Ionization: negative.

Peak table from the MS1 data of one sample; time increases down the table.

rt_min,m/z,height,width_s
1.05,662.843,2.0e1,7
1.06,342.112,4.4e1,4
1.06,567.043,2.4e1,9
1.06,618.980,1.7e1,4
1.07,247.839,5.1e1,7
1.07,286.804,4.6e1,8
1.07,168.889,1.9e1,5
1.07,568.033,1.8e1,3
1.07,195.031,1.6e1,6
1.08,799.065,2.0e1,3
1.08,740.953,1.3e1,4
1.08,624.897,1.2e1,6
1.09,247.843,4.1e1,5
1.10,564.874,2.4e1,8
1.11,809.971,1.0e1,5
1.12,474.952,1.2e1,4
1.12,259.017,3.7e1,4
1.12,535.040,3.1e1,3
1.12,494.987,8.9e0,5
1.13,425.022,1.4e1,6
1.14,239.904,1.2e1,6
1.15,601.128,4.0e1,5
1.15,183.016,1.7e1,10
1.15,151.888,8.1e0,4
1.16,152.896,2.3e1,10
1.17,115.003,4.8e1,4
1.17,323.025,2.4e1,3
1.17,324.875,6.6e0,6
1.19,200.944,7.0e0,7
1.20,307.078,2.4e1,7
1.20,288.070,1.9e1,3
1.20,210.082,1.1e1,5
1.20,438.026,1.0e1,8
1.20,145.059,9.1e0,4
1.20,540.043,8.1e0,4
1.20,431.833,7.1e0,4
1.21,358.986,5.2e1,6
1.21,456.960,1.4e1,4
1.21,314.992,1.3e1,5
1.21,103.918,1.1e1,5
